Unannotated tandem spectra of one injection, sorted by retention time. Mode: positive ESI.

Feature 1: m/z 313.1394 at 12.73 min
(295.1415, 12), (271.1639, 13), (257.2428, 12), (257.0527, 10), (255.8858, 30), (253.1903, 14), (201.0429, 36), (193.0984, 69), (183.0987, 46), (149.0212, 68), (145.0985, 15), (129.0529, 44), (111.0425, 53), (109.0997, 12), (107.0476, 10), (105.0686, 11), (105.0322, 78), (101.0583, 20), (91.0531, 100)

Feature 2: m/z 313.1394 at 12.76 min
(303.9091, 3), (295.2172, 27), (277.2719, 5), (271.9802, 4), (271.1031, 4), (267.2686, 9), (257.2415, 2), (253.2059, 6), (241.1045, 6), (239.1426, 20), (235.0247, 7), (219.1543, 3), (217.0328, 8), (207.0994, 2), (205.0571, 100), (193.1137, 18), (183.1244, 9), (171.1180, 3), (149.0617, 16), (129.1029, 4), (109.1032, 3), (91.0896, 12)

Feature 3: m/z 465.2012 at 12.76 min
(447.1642, 4), (433.1478, 86), (409.1113, 13), (387.1877, 53), (377.0862, 38), (369.1767, 14), (331.1258, 100), (321.0232, 6), (313.1150, 5), (275.0645, 2), (196.1307, 9), (181.0235, 5), (179.0430, 3), (175.0128, 2), (147.0184, 3), (117.0085, 5)

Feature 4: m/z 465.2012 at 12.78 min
(448.2642, 5), (447.4008, 10), (446.3906, 5), (433.1740, 100), (424.1325, 8), (409.2045, 27), (405.0364, 5), (387.2541, 68), (377.2254, 4), (331.1874, 4), (196.1750, 4)

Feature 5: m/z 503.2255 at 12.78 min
(503.2244, 100), (447.1629, 47), (391.1014, 1), (371.1934, 3), (353.1826, 15), (315.1311, 3), (297.1204, 3), (241.0583, 1), (217.0956, 48), (165.0288, 2), (149.0341, 2), (135.1148, 1)

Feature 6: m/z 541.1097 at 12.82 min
(532.3674, 18), (524.1397, 43), (523.1382, 100), (506.3636, 10), (504.7861, 6), (498.5276, 9), (497.1269, 10), (496.1468, 62), (483.0187, 14), (481.0373, 20), (478.3673, 9), (468.2425, 6), (456.1053, 16), (454.7077, 7), (409.2188, 6), (401.4487, 6), (395.1211, 8), (367.4050, 8), (351.4167, 6), (341.1353, 9), (283.0399, 8), (201.0264, 13)

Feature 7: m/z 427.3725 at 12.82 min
(424.7467, 3), (409.2236, 3), (401.1335, 2), (398.3160, 3), (330.2118, 2), (321.1612, 2), (318.8537, 5), (278.8021, 3), (242.0488, 3), (186.9943, 2), (182.1707, 3), (170.9196, 3), (162.8175, 2), (147.0631, 6), (136.0599, 7), (129.0529, 61), (112.9589, 3), (111.0426, 100), (105.0322, 4), (101.0585, 56)

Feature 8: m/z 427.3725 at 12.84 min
(410.2359, 4), (409.2527, 9), (367.1536, 3), (287.2064, 24), (269.1481, 100), (141.1174, 3), (128.9936, 14)

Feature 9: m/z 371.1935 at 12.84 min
(315.1313, 100), (268.2600, 3), (259.0693, 5), (231.0747, 7), (195.0332, 14), (175.0129, 6)

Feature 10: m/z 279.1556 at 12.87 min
(261.2178, 29), (243.2073, 14), (209.1500, 9), (201.0430, 9), (197.0889, 23), (195.1352, 10), (179.0333, 8), (173.1298, 8), (163.1096, 8), (149.1308, 11), (149.0212, 100), (147.1148, 10), (137.1304, 14), (135.1150, 13), (133.0993, 8), (123.1152, 26), (121.0996, 12), (119.0837, 9), (115.0124, 20), (109.0997, 42), (107.0838, 10), (95.0843, 43)

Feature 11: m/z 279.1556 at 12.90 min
(262.2048, 2), (261.1255, 35), (243.2598, 12), (237.1801, 3), (223.2116, 5), (219.0644, 3), (204.9883, 100), (197.1669, 12), (167.1260, 4), (149.0284, 16)

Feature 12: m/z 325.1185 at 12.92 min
(325.1223, 16), (307.1442, 10), (297.1236, 5), (288.8051, 3), (281.1285, 4), (278.8090, 4), (265.9847, 14), (265.0023, 6), (264.9787, 3), (247.1083, 7), (233.1618, 7), (229.0977, 9), (223.9748, 4), (221.0929, 10), (220.0851, 9), (219.1135, 9), (207.0774, 3), (205.0982, 22), (117.0683, 16), (105.0685, 13), (105.0322, 100), (91.0531, 11)

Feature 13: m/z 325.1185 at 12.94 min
(308.3417, 3), (307.1740, 100), (297.1023, 23), (293.2473, 7), (289.2293, 9), (283.3188, 3), (281.1198, 10), (267.2064, 5), (265.0883, 11), (247.2569, 4), (237.2722, 6), (233.1852, 6), (229.1181, 11), (221.1436, 7), (219.1575, 10), (212.8202, 3), (211.0177, 4), (205.0694, 22), (197.0745, 3), (184.1162, 3), (147.0391, 9), (104.9691, 47)

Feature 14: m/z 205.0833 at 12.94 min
(203.0834, 41), (187.9204, 41), (187.1471, 20), (187.1093, 32), (178.9591, 20), (164.9888, 37), (164.9808, 32), (164.9181, 37), (163.1480, 25), (163.0018, 95), (162.9274, 48), (159.1138, 23), (152.0328, 19), (149.1302, 52), (148.9851, 18), (148.1096, 33), (140.9887, 30), (138.9907, 100), (135.1147, 65), (121.0995, 50), (120.9806, 68), (107.0841, 19)

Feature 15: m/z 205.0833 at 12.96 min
(203.1055, 3), (202.0447, 5), (187.9811, 9), (187.0595, 17), (177.0506, 6), (164.0775, 23), (148.9055, 100), (147.0697, 20), (145.0322, 19), (97.1125, 2)

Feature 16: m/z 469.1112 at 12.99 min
(469.1106, 100), (445.2115, 2), (427.2056, 4), (413.0488, 65), (337.0187, 3), (283.1062, 2), (257.0534, 3), (239.0432, 23), (227.0429, 10), (221.0328, 2), (185.0739, 4), (184.0705, 25), (175.0129, 3), (169.0727, 4), (159.0779, 8), (141.0678, 11), (129.0680, 3)

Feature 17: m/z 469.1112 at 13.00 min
(452.3219, 20), (451.2823, 78), (450.3919, 51), (433.1210, 5), (428.0870, 7), (427.2123, 9), (423.2431, 8), (414.1438, 10), (413.0619, 100), (411.4243, 9), (410.3720, 4), (409.2460, 44), (408.2281, 7), (406.6751, 8), (384.0848, 5), (371.2952, 7), (349.2270, 5), (341.3343, 4), (268.1101, 4), (185.0639, 11), (184.0424, 73), (140.9754, 7)

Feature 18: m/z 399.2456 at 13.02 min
(399.2470, 3), (343.1256, 7), (299.1573, 21), (243.0959, 4), (199.0699, 100), (143.0084, 21), (124.9982, 5), (111.0424, 3), (101.0947, 15), (98.9829, 11)

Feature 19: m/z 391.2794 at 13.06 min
(373.1982, 8), (279.0912, 100), (261.0380, 27), (166.9880, 17), (148.9546, 97), (113.0658, 29), (71.0885, 9)

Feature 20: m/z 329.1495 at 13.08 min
(312.0068, 3), (311.0692, 45), (293.1234, 2), (283.1314, 3), (269.1179, 3), (268.3077, 5), (252.9297, 18), (251.0193, 15), (233.1086, 4), (217.1460, 2), (209.0099, 100), (207.0899, 7), (205.0212, 21), (202.9842, 5), (104.9560, 2)

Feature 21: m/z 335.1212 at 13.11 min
(318.1298, 36), (317.0922, 100), (299.2268, 58), (292.1150, 8), (291.0001, 8), (289.2029, 19), (279.1866, 9), (278.1461, 8), (277.0577, 9), (274.8623, 25), (260.8467, 16), (257.0301, 9), (253.2266, 12), (238.2098, 10), (233.0241, 16), (215.1348, 8), (201.1774, 9), (195.1201, 93), (150.9828, 8), (149.9127, 9), (148.9636, 18), (133.0289, 27)

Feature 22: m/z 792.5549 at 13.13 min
(775.3942, 9), (774.4438, 40), (761.9846, 13), (757.7094, 10), (748.6039, 14), (747.7240, 26), (736.6173, 16), (733.5162, 12), (732.7583, 11), (705.5669, 29), (690.4714, 12), (674.6245, 9), (669.8064, 9), (651.5731, 9), (650.6385, 20), (648.1239, 9), (607.5974, 100), (606.9744, 12), (563.2354, 11), (522.4535, 10), (511.3958, 10), (465.5589, 11)

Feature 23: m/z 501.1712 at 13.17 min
(501.1644, 91), (484.3685, 5), (483.1932, 10), (469.2993, 3), (446.0120, 2), (445.1791, 100), (443.1510, 5), (441.1747, 5)

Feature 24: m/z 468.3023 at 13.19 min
(451.3419, 90), (450.3156, 99), (407.9912, 3), (183.9984, 100)

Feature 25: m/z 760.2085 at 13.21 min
(751.2377, 3), (743.4169, 20), (742.2795, 5), (734.2529, 5), (733.2104, 100), (715.9590, 9), (700.2531, 9), (675.1583, 53), (663.0161, 4), (606.6801, 9), (605.6624, 4), (579.5652, 3), (575.6492, 15), (571.7126, 2), (505.1964, 6), (503.1367, 3), (431.1717, 6), (430.2115, 5), (429.0877, 3), (282.0126, 3), (281.0981, 5), (184.0308, 12)

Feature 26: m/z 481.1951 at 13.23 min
(449.1678, 19), (425.1029, 11), (371.1835, 55), (370.1763, 8), (369.1774, 16), (266.8669, 6), (245.0904, 20), (215.0198, 7), (211.1498, 19), (210.1456, 32), (195.0384, 19), (193.0580, 10), (189.0275, 22), (184.0698, 21), (183.0273, 33), (182.0265, 38), (181.0231, 100), (149.0341, 8), (148.1184, 9), (147.1142, 7), (128.0688, 14), (104.1051, 8)

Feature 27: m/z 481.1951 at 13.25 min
(464.2454, 9), (463.2608, 24), (462.4025, 11), (449.2861, 29), (445.0305, 5), (437.0895, 5), (425.2237, 44), (424.2118, 5), (423.2521, 4), (420.9298, 8), (402.9932, 6), (399.2287, 4), (393.3238, 6), (381.3044, 5), (380.3982, 5), (371.2231, 100), (370.2908, 24), (369.1773, 30), (351.2373, 4), (211.2530, 5), (210.1828, 4), (184.1147, 4)

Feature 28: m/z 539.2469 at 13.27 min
(530.9468, 7), (527.6961, 24), (522.1251, 100), (521.1348, 45), (507.5976, 5), (506.2070, 21), (504.5191, 5), (496.9675, 5), (495.7727, 6), (495.0813, 9), (481.2060, 29), (480.0998, 11), (479.1313, 16), (475.9896, 6), (471.2883, 13), (467.3060, 5), (451.4338, 7), (437.5022, 18), (399.2546, 5), (361.4008, 5), (282.1161, 9), (281.0339, 5)

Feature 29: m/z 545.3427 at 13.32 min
(536.8886, 18), (528.2250, 79), (527.0308, 100), (509.3124, 15), (504.1625, 12), (501.9042, 20), (500.9942, 23), (489.1896, 11), (487.1857, 47), (485.7456, 16), (485.1413, 73), (482.0320, 19), (446.4609, 12), (433.1697, 21), (425.0015, 12), (412.3595, 14), (399.6871, 14), (387.2120, 15), (386.1546, 11), (363.2362, 12), (306.2893, 13), (207.9735, 43)

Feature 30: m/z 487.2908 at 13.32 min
(431.2280, 14), (375.1667, 100), (319.1048, 20)

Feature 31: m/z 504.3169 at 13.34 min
(488.2921, 13), (449.1684, 100), (448.1651, 25), (432.2307, 39), (431.2274, 6), (412.0407, 7), (376.1697, 49), (375.1658, 26), (373.1989, 5), (355.1884, 26), (354.1870, 13), (352.7634, 4), (219.1010, 30), (218.0985, 49), (217.0953, 50), (207.0095, 3), (108.0429, 51), (101.0517, 3)

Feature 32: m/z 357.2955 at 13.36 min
(326.8487, 24), (317.8559, 4), (316.8538, 100), (298.8430, 4), (287.0035, 4), (286.8088, 3), (279.9521, 3), (276.8119, 10), (267.9640, 31), (265.9378, 3), (237.9172, 10), (227.9220, 45), (209.9103, 4), (115.0375, 25), (105.0683, 2), (105.0320, 11), (91.0532, 3)

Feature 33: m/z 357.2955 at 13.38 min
(350.2592, 3), (341.0827, 9), (340.1770, 8), (339.1186, 49), (321.2050, 9), (313.2352, 5), (311.1368, 3), (299.0135, 2), (297.1617, 9), (257.0797, 2), (245.1024, 100), (237.0536, 5), (229.1405, 3), (227.1105, 20), (157.0687, 3), (132.9935, 20), (115.0649, 33), (113.1440, 12)

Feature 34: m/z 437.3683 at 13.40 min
(420.3663, 68), (419.3329, 100), (403.3093, 3), (402.3063, 46), (385.3592, 4), (384.3726, 13), (377.0823, 3), (367.3025, 4), (324.9071, 11), (322.9487, 10)

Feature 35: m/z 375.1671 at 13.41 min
(375.1666, 57), (319.1046, 100), (263.0430, 45)

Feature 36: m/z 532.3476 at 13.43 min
(532.3458, 6), (487.2900, 32), (431.2285, 83), (375.1670, 100), (319.1052, 4), (277.2125, 2)

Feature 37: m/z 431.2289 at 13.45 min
(413.0705, 3), (375.1667, 29), (320.9146, 5), (319.1044, 10), (318.9180, 3), (210.9468, 18), (208.9500, 35), (98.9829, 100)

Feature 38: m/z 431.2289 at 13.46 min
(375.1376, 100), (320.8822, 36), (318.8666, 21), (210.9186, 2), (208.8917, 3)

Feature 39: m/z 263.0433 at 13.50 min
(253.9677, 9), (246.1635, 7), (245.2845, 100), (236.0327, 2), (235.1631, 3), (221.1929, 3), (219.8854, 4), (207.1736, 8), (206.2111, 2), (203.0568, 11), (197.1516, 3), (191.1452, 7), (179.2076, 8), (161.0213, 2), (159.1318, 4), (149.1798, 12), (119.0640, 2)

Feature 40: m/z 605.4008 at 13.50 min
(563.2175, 10), (289.2486, 6), (267.2641, 37), (265.2487, 75), (263.0384, 7), (249.2544, 10), (247.2388, 19), (165.1622, 8), (163.1457, 9), (153.1246, 8), (151.1454, 9), (149.1302, 19), (137.1306, 21), (135.1149, 44), (123.1151, 41), (121.0996, 33), (111.1153, 38), (109.0997, 68), (107.0838, 9), (97.1000, 56), (95.0843, 100), (93.0688, 6)

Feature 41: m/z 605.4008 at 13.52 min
(587.2468, 5), (547.3455, 100), (546.3109, 14), (545.2767, 4), (509.3907, 4)

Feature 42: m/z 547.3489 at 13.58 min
(547.3527, 100), (538.6726, 11), (532.5522, 4), (531.3969, 4), (530.3840, 14), (529.2511, 22), (517.4479, 2), (503.3565, 2), (502.4241, 3), (491.7434, 6), (489.4420, 3), (488.3286, 7), (487.3689, 69), (474.9252, 4), (455.1350, 3), (431.3992, 2), (415.2011, 3), (374.8505, 4), (372.1259, 3), (362.3508, 5), (319.2122, 2), (170.8434, 2)

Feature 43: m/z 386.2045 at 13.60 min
(367.9618, 73), (359.0212, 57), (331.1847, 89), (316.0406, 25), (257.0593, 15), (252.8989, 100), (105.0264, 41)

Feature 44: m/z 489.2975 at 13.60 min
(433.2325, 4), (433.1454, 6), (404.0404, 2), (377.1721, 100), (376.1699, 67), (375.1694, 11), (321.1104, 41), (320.1077, 43), (319.1046, 12), (265.0478, 4), (264.0463, 9), (263.0410, 3), (165.0903, 2)

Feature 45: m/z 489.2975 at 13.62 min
(433.2343, 100), (432.2914, 29), (431.2288, 5), (377.1579, 11), (376.2034, 6)

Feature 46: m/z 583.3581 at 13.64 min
(566.3525, 6), (565.1970, 25), (556.6097, 3), (549.2745, 7), (539.9314, 3), (538.7762, 4), (527.4599, 7), (525.3517, 100), (523.5724, 7), (518.0176, 3), (509.2549, 3), (508.1154, 4), (495.8510, 6), (487.2754, 3), (485.1997, 4), (473.2643, 4), (467.2424, 4), (466.4448, 3), (342.2436, 6), (323.2048, 6), (284.3033, 5), (243.2198, 3)

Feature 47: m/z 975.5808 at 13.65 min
(531.2429, 3), (489.2923, 5), (488.2894, 9), (487.2907, 5), (433.2338, 17), (432.2314, 41), (431.2297, 26), (377.1721, 35), (376.1700, 100), (375.1670, 88), (321.1125, 3), (320.1085, 8), (319.1050, 11), (263.0387, 2)

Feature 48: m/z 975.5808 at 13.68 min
(931.2129, 2), (919.1731, 2), (489.2961, 47), (488.3014, 100), (487.2861, 66), (433.2690, 18), (432.2269, 45), (431.2705, 30), (377.2062, 21), (376.0983, 52), (375.1435, 46), (321.0348, 2), (320.1503, 8), (319.1172, 9), (264.0117, 4), (263.0955, 4)

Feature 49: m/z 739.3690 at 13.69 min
(739.3719, 13), (722.3163, 4), (721.5050, 9), (720.9044, 4), (707.5244, 3), (695.2157, 7), (683.4535, 2), (681.5017, 4), (680.7482, 3), (679.3555, 5), (654.6458, 2), (644.7992, 3), (640.7160, 2), (545.3034, 100), (531.2552, 4), (525.4460, 2), (253.0421, 12)

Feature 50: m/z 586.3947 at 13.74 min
(573.7673, 5), (570.0444, 6), (569.3160, 83), (568.3625, 33), (551.3345, 20), (545.2883, 40), (544.1457, 16), (530.4012, 8), (529.3259, 6), (528.3915, 10), (527.3337, 32), (526.2495, 100), (525.2533, 48), (512.4548, 5), (488.4169, 8), (487.2998, 84), (478.2544, 4), (452.2937, 5), (441.2530, 6), (431.3016, 8), (415.4604, 5), (235.1009, 5)

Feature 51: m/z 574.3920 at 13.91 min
(565.3101, 3), (557.3748, 20), (556.2915, 13), (555.4009, 2), (547.0696, 5), (539.6068, 5), (530.3718, 4), (516.3599, 5), (511.6084, 3), (489.5417, 3), (488.3727, 7), (487.2491, 100), (431.1407, 15), (427.2910, 4), (400.4237, 2), (390.0146, 2), (370.1794, 2), (357.6719, 3), (290.2468, 2)

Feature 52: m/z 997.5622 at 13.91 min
(997.5506, 5), (959.4894, 17), (941.4809, 10), (903.4339, 13), (885.4256, 6), (847.3690, 5), (814.4396, 3), (758.2521, 3), (651.2230, 4), (640.4039, 3), (518.8400, 4), (511.2778, 53), (510.2744, 100), (509.2707, 54), (469.0087, 3), (453.2137, 4), (256.2059, 3), (211.9381, 4), (187.1676, 3), (156.9818, 3), (126.8636, 3), (123.8767, 3)

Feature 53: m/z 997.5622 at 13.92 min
(979.4501, 3), (975.5024, 3), (942.6150, 19), (941.5502, 100), (940.5667, 86), (939.1544, 3), (886.4628, 3), (885.4877, 2), (812.6576, 3), (753.7323, 4), (511.3187, 15), (510.3235, 57), (509.3258, 13), (484.3483, 2), (319.1921, 2)

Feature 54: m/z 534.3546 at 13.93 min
(534.3591, 5), (489.2959, 22), (433.2342, 68), (432.2309, 34), (431.2255, 5), (377.1724, 100), (376.1701, 80), (375.1656, 19), (321.1097, 3), (320.1096, 4), (319.1050, 3)

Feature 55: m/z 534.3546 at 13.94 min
(489.3398, 100), (488.3131, 18), (433.3470, 18), (432.2329, 8)

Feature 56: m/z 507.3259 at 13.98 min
(490.2977, 52), (434.2374, 100), (433.2334, 32), (432.2273, 7), (431.2149, 8), (398.3324, 4), (378.1756, 49), (377.1722, 39), (376.1636, 14), (375.1549, 7), (374.1467, 7), (276.8510, 5), (250.1772, 5), (194.9955, 5), (181.0369, 5)

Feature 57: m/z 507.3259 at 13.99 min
(490.3715, 100), (401.2718, 4), (365.1720, 13)

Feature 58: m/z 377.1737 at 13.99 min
(377.1721, 28), (321.1104, 100), (320.1079, 32), (319.1041, 3), (265.0483, 95), (264.0461, 78), (263.0427, 22)

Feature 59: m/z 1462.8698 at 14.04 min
(1444.6246, 59), (1432.7423, 31), (1414.9374, 29), (1402.6639, 65), (1386.6846, 47), (1356.6493, 54), (1343.4958, 42), (1143.8384, 19), (1106.4086, 36), (1039.5120, 41), (1030.7046, 24), (982.9705, 11), (977.1713, 44), (974.9528, 93), (954.7771, 100), (933.3889, 51), (785.4451, 20), (715.1915, 6), (605.8264, 41)

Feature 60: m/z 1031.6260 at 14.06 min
(991.0303, 5), (976.4276, 43), (975.4273, 100), (974.4236, 6), (956.4576, 4), (920.3608, 12), (919.3605, 32), (859.6758, 4), (845.0010, 4), (598.9417, 5), (593.9073, 5), (519.4904, 4), (405.3508, 4), (385.9875, 6), (375.1570, 8), (365.6876, 5), (241.2239, 4), (140.8753, 4), (122.0100, 4)

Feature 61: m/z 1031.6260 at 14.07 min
(1014.6945, 9), (1013.7866, 13), (976.5310, 38), (975.5183, 100), (974.4485, 42), (973.5199, 5), (920.3691, 4), (919.3407, 9), (545.2939, 2), (544.3309, 2), (529.3431, 3), (527.3091, 2), (523.2274, 2), (317.2074, 2)

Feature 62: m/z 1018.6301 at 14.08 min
(840.5192, 2), (540.5982, 3), (532.2569, 100), (531.2531, 94), (505.4456, 2), (432.2144, 3), (431.2202, 4), (375.1520, 7), (331.8791, 2), (273.1599, 2), (263.0334, 3), (253.0333, 2), (250.8455, 3), (246.7821, 3), (238.9878, 3)

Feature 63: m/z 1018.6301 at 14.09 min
(955.1617, 2), (532.2913, 100), (531.2767, 88)

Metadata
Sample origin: Homo sapiens
MS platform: LTQ Orbitrap Velos
Preparation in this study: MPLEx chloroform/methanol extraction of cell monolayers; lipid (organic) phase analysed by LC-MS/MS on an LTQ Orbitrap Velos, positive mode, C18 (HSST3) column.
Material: cultured lung cells, lipid extract
Treatment: mock infection
Time: 12 h
Strain: Calu-3
Method: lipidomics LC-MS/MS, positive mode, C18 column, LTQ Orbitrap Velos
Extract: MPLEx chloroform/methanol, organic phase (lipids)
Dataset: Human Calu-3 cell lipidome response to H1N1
